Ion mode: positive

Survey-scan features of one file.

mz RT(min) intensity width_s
633.601 16.42 4.5e1 2
562.526 16.42 4.5e1 7
385.281 16.42 3.1e1 11
680.682 16.42 2.9e1 7
547.483 16.42 2.6e1 5
139.990 16.42 2.5e1 8
613.535 16.42 2.1e1 7
738.686 16.42 1.3e1 4
565.540 16.43 5.1e1 3
593.551 16.43 4.6e1 7
548.513 16.43 4.2e1 5
102.127 16.43 2.7e1 7
569.587 16.43 2.5e1 7
695.639 16.43 2.5e1 5
639.539 16.43 1.8e1 3
582.587 16.44 5.6e1 5
506.460 16.44 2.4e1 6
507.459 16.44 2.1e1 6
751.502 16.44 2.0e1 3
489.329 16.44 1.8e1 5
501.376 16.44 1.3e1 6
715.179 16.44 1.1e1 6
605.564 16.45 5.0e1 9
672.613 16.45 4.0e1 12
553.531 16.45 3.3e1 2
657.589 16.45 3.0e1 6
556.566 16.45 2.9e1 7
708.491 16.45 2.3e1 9
570.463 16.45 1.8e1 4
746.719 16.45 1.7e1 5
313.233 16.46 2.5e1 7
663.446 16.46 2.5e1 7
571.482 16.46 2.2e1 5
517.430 16.46 1.5e1 5
591.549 16.46 4.6e1 5
652.644 16.46 4.4e1 10
692.684 16.46 3.3e1 5
837.575 16.46 2.2e1 4
112.087 16.46 2.1e1 10
597.594 16.46 2.1e1 3
518.457 16.46 1.5e1 5
632.590 16.47 5.1e1 4
621.579 16.47 4.2e1 6
380.330 16.47 2.3e1 8
793.539 16.47 2.3e1 5
710.654 16.47 2.0e1 6
273.162 16.47 1.4e1 6
660.612 16.48 4.6e1 3
526.520 16.48 4.1e1 5
659.595 16.48 3.7e1 9
103.959 16.48 2.7e1 15
505.438 16.48 2.3e1 4
726.669 16.48 2.1e1 4
609.595 16.49 4.3e1 13
676.651 16.49 4.2e1 5
690.667 16.49 3.9e1 9
560.500 16.49 3.5e1 17
563.520 16.49 3.3e1 4
391.288 16.49 1.9e1 3
140.996 16.49 1.7e1 5
751.672 16.49 1.2e1 5
746.523 16.49 1.2e1 3
644.590 16.50 4.8e1 8
593.573 16.50 4.3e1 11
670.599 16.50 2.8e1 6
129.992 16.50 1.7e1 7
709.488 16.50 1.7e1 5
677.484 16.50 1.3e1 5
145.954 16.50 1.1e1 4
595.571 16.51 5.5e1 8
632.597 16.51 5.1e1 4
674.628 16.51 4.1e1 11
563.526 16.51 3.2e1 8
567.555 16.51 3.0e1 4
102.128 16.51 2.3e1 3
504.427 16.51 1.1e1 3
406.325 16.52 4.3e1 3
339.350 16.52 1.9e1 5
611.498 16.52 1.6e1 2
694.476 16.52 1.4e1 4
648.633 16.52 4.8e1 5
579.556 16.52 4.5e1 11
675.642 16.52 3.4e1 5
534.478 16.52 3.0e1 7
616.557 16.53 4.9e1 12
521.465 16.53 2.5e1 6
615.535 16.54 3.6e1 4
547.491 16.54 2.1e1 4
593.564 16.55 5.2e1 9
621.605 16.55 4.3e1 11
662.652 16.55 4.0e1 3
577.528 16.55 3.9e1 5
146.978 16.55 3.6e1 5
655.575 16.55 3.0e1 3
510.486 16.55 3.0e1 7
598.611 16.55 2.8e1 3
335.277 16.55 1.3e1 5
638.643 16.56 4.4e1 4
661.630 16.56 3.7e1 6
549.504 16.56 3.1e1 4
615.551 16.56 3.1e1 9
561.499 16.56 3.1e1 4
523.482 16.56 3.0e1 9
496.469 16.56 2.7e1 4
700.520 16.56 2.7e1 5
736.729 16.56 2.0e1 5
790.558 16.56 1.4e1 4
384.343 16.56 1.4e1 2
564.539 16.57 5.7e1 8
550.523 16.57 4.9e1 19
644.603 16.57 4.5e1 4
678.653 16.57 4.3e1 4
565.533 16.57 4.1e1 8
637.615 16.57 3.9e1 3
567.563 16.57 3.4e1 4
589.527 16.57 3.3e1 4
505.430 16.57 1.7e1 9
492.435 16.57 1.4e1 5
663.636 16.57 3.8e1 3
601.513 16.57 2.9e1 5
112.085 16.57 2.4e1 11
754.693 16.57 1.9e1 7
534.486 16.58 3.5e1 7
685.607 16.58 3.2e1 6
687.615 16.58 2.6e1 2
624.607 16.59 5.0e1 7
662.645 16.59 4.9e1 4
581.564 16.59 4.5e1 14
698.633 16.59 2.6e1 5
529.421 16.59 2.1e1 3
927.223 16.59 1.8e1 4
660.626 16.60 4.8e1 13
645.589 16.60 3.8e1 3
512.512 16.60 3.3e1 4
313.232 16.60 3.0e1 4
722.741 16.60 2.0e1 3
136.024 16.60 1.7e1 6
630.578 16.61 4.5e1 5
540.541 16.61 4.2e1 6
690.680 16.61 3.0e1 5
519.437 16.61 2.8e1 3
709.625 16.61 2.2e1 4
585.500 16.61 2.1e1 5
626.632 16.61 2.1e1 5
684.618 16.62 3.8e1 6
669.597 16.62 2.4e1 7
696.660 16.63 3.1e1 3
528.544 16.63 2.2e1 4
710.624 16.63 1.8e1 4
647.607 16.63 5.0e1 23
146.982 16.63 4.8e1 7
674.627 16.63 4.1e1 3
631.580 16.63 3.9e1 3
560.506 16.63 2.8e1 11
217.104 16.63 2.7e1 21
639.638 16.63 2.3e1 4
486.498 16.63 1.0e1 4
602.549 16.64 5.0e1 15
561.502 16.64 2.8e1 3
570.589 16.64 2.4e1 11
548.510 16.65 3.6e1 4
651.645 16.65 3.6e1 6
643.572 16.65 3.3e1 14
508.469 16.65 3.0e1 4
582.579 16.66 5.8e1 8
603.551 16.66 3.6e1 4
473.340 16.66 2.3e1 4
380.334 16.66 2.3e1 7
736.697 16.66 2.3e1 3
687.622 16.66 2.2e1 6
927.234 16.66 1.3e1 3
577.524 16.67 3.8e1 3
617.562 16.67 3.8e1 8
102.127 16.67 3.2e1 10
102.093 16.67 2.2e1 7
443.340 16.67 2.0e1 3
633.587 16.68 4.7e1 10
635.613 16.68 4.1e1 5
664.656 16.68 3.9e1 3
642.577 16.68 3.6e1 10
485.374 16.68 3.2e1 6
539.516 16.68 2.9e1 6
719.692 16.68 2.0e1 3
679.458 16.68 1.4e1 3
663.631 16.68 4.2e1 5
670.607 16.68 3.4e1 3
688.652 16.68 3.0e1 5
569.575 16.68 2.7e1 7
546.498 16.68 2.1e1 4
676.637 16.69 4.3e1 6
672.630 16.69 3.9e1 3
401.279 16.69 3.6e1 6
720.718 16.69 3.4e1 3
659.621 16.69 3.0e1 3
685.630 16.69 2.3e1 5
723.681 16.69 1.4e1 5
437.337 16.70 4.1e1 4
589.539 16.70 3.3e1 3
714.651 16.70 2.2e1 2
105.956 16.70 1.4e1 10
